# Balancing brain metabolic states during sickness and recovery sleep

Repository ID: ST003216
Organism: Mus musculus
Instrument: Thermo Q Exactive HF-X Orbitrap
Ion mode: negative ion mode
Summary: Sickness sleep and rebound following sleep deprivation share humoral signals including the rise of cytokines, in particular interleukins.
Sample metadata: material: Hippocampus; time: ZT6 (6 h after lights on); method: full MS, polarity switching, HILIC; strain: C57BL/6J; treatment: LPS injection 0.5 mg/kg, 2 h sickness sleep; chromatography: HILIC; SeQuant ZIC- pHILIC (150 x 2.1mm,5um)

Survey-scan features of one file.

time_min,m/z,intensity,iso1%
0.11,83.0250,7.2e5,-
0.14,85.0294,7.4e5,-
0.16,101.0607,4.3e6,-
0.16,93.0345,4.0e6,-
0.16,174.0406,2.8e6,-
0.16,128.0352,2.7e6,-
0.16,96.9695,1.8e6,-
0.18,143.1076,3.5e6,-
0.26,121.0294,4.2e6,-
0.28,138.0195,3.5e6,-
0.30,96.9695,1.7e6,-
0.32,106.0409,2.5e6,-
0.32,123.0215,4.4e5,-
0.39,109.0406,2.4e6,4
0.39,107.0362,1.9e6,-
0.39,83.0250,1.6e6,-
0.39,132.0566,1.5e6,-
0.39,91.0301,1.4e6,-
0.39,92.0254,9.8e5,4
0.39,163.0624,9.7e5,-
0.39,145.0518,9.5e5,-
0.39,136.0515,8.9e5,-
0.39,120.0566,8.7e5,-
0.39,107.0443,8.0e5,-
0.39,133.0518,7.8e5,-
0.39,130.0409,7.3e5,-
0.39,110.0358,7.3e5,-
0.39,148.0515,7.1e5,-
0.39,121.0518,7.0e5,-
0.39,105.0457,6.3e5,-
0.39,82.0410,5.9e5,-
0.39,134.0359,5.9e5,-
0.39,150.0671,5.5e5,-
0.39,131.0361,5.0e5,-
0.39,157.0512,4.9e5,-
0.39,122.0358,4.8e5,-
0.39,124.0515,4.6e5,-
0.39,147.0675,4.6e5,-
0.39,159.0676,4.5e5,-
0.39,186.0784,4.4e5,-
0.39,118.0410,4.2e5,-
0.39,138.0671,3.9e5,-
0.39,107.0250,3.6e5,-
0.39,95.0250,3.5e5,-
0.39,108.0202,3.3e5,-
0.39,162.0672,3.2e5,-
0.39,81.0457,3.1e5,-
0.39,149.0468,3.0e5,-
0.39,177.0780,3.0e5,-
0.45,93.0345,3.8e6,-
0.45,123.0215,4.6e5,-
0.51,93.0345,3.8e6,-
0.53,121.0294,4.4e6,-
0.53,255.2329,3.0e6,-
0.53,96.9695,1.7e6,-
0.53,166.9936,1.3e6,-
0.53,84.0090,1.0e6,-
0.53,85.0294,7.8e5,-
0.54,112.9855,7.8e5,-
0.54,82.0410,4.9e5,-
0.58,93.0345,3.7e6,-
0.70,255.2328,3.0e6,-
0.70,96.9695,1.7e6,-
0.72,84.0090,1.1e6,-
0.72,85.0294,7.6e5,-
0.73,138.0195,3.5e6,-
0.73,166.9935,1.4e6,-
0.75,174.0406,2.6e6,-
0.75,107.0362,7.8e5,-
0.75,151.0399,6.8e5,-
0.75,132.0566,5.9e5,-
0.75,120.0566,4.5e5,-
0.75,145.0519,4.1e5,-
0.75,148.0515,3.9e5,-
0.75,136.0515,3.8e5,-
0.75,163.0624,3.5e5,-
0.75,133.0518,3.2e5,-
0.75,107.0443,3.2e5,-
0.77,121.0293,4.4e6,-
0.77,93.0345,4.0e6,-
0.77,87.0451,3.6e6,-
0.77,84.0090,1.3e6,-
0.77,93.0012,9.2e5,-
0.79,143.1076,3.5e6,-
0.79,219.1753,3.3e6,-
0.85,83.0250,8.8e5,-
0.89,138.0195,3.6e6,-
0.91,166.9935,1.2e6,-
0.93,101.0607,4.4e6,-
0.93,143.1076,3.5e6,-
0.93,129.0920,2.6e6,-
0.93,93.0013,8.7e5,-
0.93,123.0215,4.9e5,-
0.98,93.0345,4.1e6,-
0.98,112.0515,9.4e5,-
0.98,151.0399,6.4e5,-
1.00,121.0294,4.4e6,-
1.00,174.0406,2.6e6,-
1.00,93.0012,8.6e5,-
1.04,73.0294,2.2e6,-
